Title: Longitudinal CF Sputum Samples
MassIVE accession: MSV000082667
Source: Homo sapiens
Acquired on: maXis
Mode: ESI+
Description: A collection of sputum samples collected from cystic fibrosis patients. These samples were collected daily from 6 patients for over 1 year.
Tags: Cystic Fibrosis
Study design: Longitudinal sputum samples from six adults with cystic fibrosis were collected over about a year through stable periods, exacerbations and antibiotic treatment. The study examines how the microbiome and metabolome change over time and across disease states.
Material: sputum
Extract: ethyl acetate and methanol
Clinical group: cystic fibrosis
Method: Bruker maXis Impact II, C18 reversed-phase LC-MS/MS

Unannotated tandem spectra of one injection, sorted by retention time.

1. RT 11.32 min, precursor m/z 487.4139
487.4124 [100]  485.3975 [10]  255.1192 [5]  237.1086 [5]  235.1310 [4]
209.0818 [6]  197.0784 [5]  181.0849 [4]  137.0529 [6]  123.0399 [18]

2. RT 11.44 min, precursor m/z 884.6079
884.6064 [100]  628.5342 [2]  627.5332 [2]  337.1604 [1]  283.0182 [3]
237.1133 [2]  209.0783 [2]  184.0720 [14]  137.0565 [2]  95.0838 [2]

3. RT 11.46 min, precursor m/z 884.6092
884.6087 [100]  513.2482 [2]  347.0921 [2]  283.0181 [3]  237.1483 [2]
209.0784 [3]  185.0746 [2]  184.0715 [23]  163.0733 [2]  123.0402 [2]

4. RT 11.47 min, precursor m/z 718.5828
539.5215 [9]  538.5195 [30]  318.3033 [15]  300.2919 [20]  282.2797 [18]
264.2714 [15]  256.2646 [9]  209.0783 [10]  184.0733 [100]  123.0392 [14]

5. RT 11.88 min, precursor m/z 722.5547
722.5535 [100]  381.1861 [3]  237.1105 [5]  185.0757 [4]  184.0719 [52]
181.0809 [5]  164.0066 [4]  137.0575 [4]  123.0392 [7]  120.9633 [3]

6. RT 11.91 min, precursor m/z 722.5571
722.5578 [63]  381.1943 [7]  339.2922 [6]  329.1581 [6]  255.1196 [10]
251.1227 [6]  185.0776 [13]  184.0724 [100]  164.0049 [8]  123.0394 [13]

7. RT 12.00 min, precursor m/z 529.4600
529.4600 [100]  527.4452 [11]  267.1203 [9]  255.1193 [6]  209.0773 [12]
197.0804 [5]  193.0824 [5]  183.0602 [6]  165.0506 [5]  123.0376 [15]

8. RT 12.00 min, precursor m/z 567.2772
327.3378 [11]  311.3146 [26]  310.3105 [95]  309.3266 [14]  299.3059 [20]
283.2810 [20]  282.2800 [100]  209.0773 [13]  181.0805 [15]  123.0379 [29]

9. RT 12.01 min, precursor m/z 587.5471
587.5498 [100]  585.4844 [20]  529.4315 [7]  329.1618 [9]  269.1377 [8]
255.1201 [15]  209.0813 [9]  193.0807 [9]  181.0828 [11]  123.0384 [16]

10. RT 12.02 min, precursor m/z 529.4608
529.4593 [100]  527.4476 [12]  255.1199 [6]  251.1277 [5]  223.0935 [5]
209.0760 [6]  181.0815 [7]  137.0545 [11]  123.0379 [9]  121.0601 [8]

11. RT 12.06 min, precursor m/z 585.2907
341.1604 [38]  255.1196 [33]  237.1102 [56]  223.0930 [35]  209.0771 [42]
197.0801 [46]  195.0999 [49]  181.0821 [85]  137.0563 [43]  123.0384 [100]

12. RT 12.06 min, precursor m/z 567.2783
311.3120 [20]  310.3115 [100]  309.3282 [16]  299.3065 [16]  282.2810 [92]
281.2970 [14]  279.1172 [17]  193.0845 [15]  181.0822 [15]  123.0392 [30]

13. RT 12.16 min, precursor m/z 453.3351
267.1179 [12]  223.0936 [7]  209.0786 [10]  195.1010 [6]  193.0816 [13]
188.0391 [11]  187.0348 [100]  181.0823 [7]  137.0536 [6]  123.0375 [13]

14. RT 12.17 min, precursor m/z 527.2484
251.1312 [30]  237.1086 [42]  223.0947 [47]  193.0813 [41]  181.0820 [54]
179.1010 [29]  163.0715 [35]  137.0556 [37]  123.0391 [100]  121.0583 [36]

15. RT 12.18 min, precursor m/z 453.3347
453.3319 [14]  267.1165 [10]  223.0916 [6]  209.0779 [10]  193.0839 [8]
188.0403 [9]  187.0350 [100]  137.0543 [8]  123.0375 [17]  121.0603 [10]

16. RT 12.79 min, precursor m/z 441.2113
255.1190 [24]  237.1106 [15]  209.0753 [19]  193.0838 [28]  183.0585 [15]
181.0834 [39]  165.0474 [17]  137.0546 [21]  123.0389 [100]  121.0598 [24]

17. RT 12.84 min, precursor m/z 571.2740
569.4932 [23]  325.1543 [23]  295.1546 [23]  267.1198 [23]  255.1205 [21]
209.0803 [27]  195.0949 [22]  181.0814 [40]  137.0542 [46]  123.0396 [100]

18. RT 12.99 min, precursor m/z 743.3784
605.5547 [19]  255.1219 [23]  237.1098 [12]  209.0797 [16]  197.0784 [13]
193.0824 [19]  184.0719 [100]  181.0820 [13]  137.0538 [27]  123.0388 [38]

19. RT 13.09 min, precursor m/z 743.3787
605.5521 [26]  383.2079 [15]  237.1081 [15]  209.0783 [18]  195.0979 [19]
193.0827 [15]  184.0719 [100]  181.0831 [19]  137.0556 [32]  123.0382 [28]

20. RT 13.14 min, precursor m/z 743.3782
385.1835 [19]  255.1202 [23]  237.1095 [22]  209.0728 [19]  197.0791 [18]
193.0832 [20]  184.0718 [100]  181.0852 [23]  137.0537 [20]  123.0394 [24]

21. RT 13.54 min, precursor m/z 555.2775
251.1223 [32]  237.1112 [33]  223.0925 [42]  195.0966 [34]  193.0822 [62]
181.0823 [74]  179.0648 [33]  137.0537 [60]  123.0384 [100]  121.0580 [38]

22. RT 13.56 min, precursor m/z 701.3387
385.1801 [9]  339.2899 [11]  329.1577 [11]  267.1211 [9]  255.1213 [14]
197.0782 [9]  184.0725 [100]  181.0818 [9]  137.0570 [14]  123.0399 [18]

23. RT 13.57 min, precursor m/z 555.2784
267.1188 [23]  251.1237 [37]  237.1111 [48]  209.0756 [27]  195.0971 [22]
193.0811 [24]  181.0831 [39]  163.0700 [24]  137.0564 [33]  123.0389 [100]

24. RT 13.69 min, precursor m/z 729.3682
687.4395 [11]  686.4409 [45]  685.4380 [100]  255.1220 [5]  253.1034 [5]
237.1097 [5]  209.0771 [5]  181.0836 [8]  137.0545 [7]  123.0384 [11]

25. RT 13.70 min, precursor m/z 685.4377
685.4362 [100]  683.6048 [1]  329.1596 [2]  255.1209 [1]  253.1035 [2]
197.0769 [2]  195.0961 [2]  181.0819 [2]  137.0566 [2]  123.0398 [4]

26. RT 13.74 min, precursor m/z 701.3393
329.1587 [9]  311.1424 [11]  295.1518 [7]  267.1216 [9]  223.0939 [8]
195.0979 [12]  184.0714 [100]  181.0829 [8]  137.0538 [9]  123.0390 [21]

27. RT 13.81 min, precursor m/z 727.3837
686.4450 [29]  685.4392 [100]  542.4930 [13]  337.2756 [11]  255.1175 [13]
253.1046 [13]  251.1242 [12]  183.0627 [11]  181.0800 [11]  123.0376 [18]

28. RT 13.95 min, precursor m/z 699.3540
381.1892 [16]  329.1650 [17]  253.1079 [19]  221.1151 [20]  209.0774 [16]
195.0993 [21]  193.0816 [17]  184.0731 [100]  137.0558 [23]  123.0384 [40]
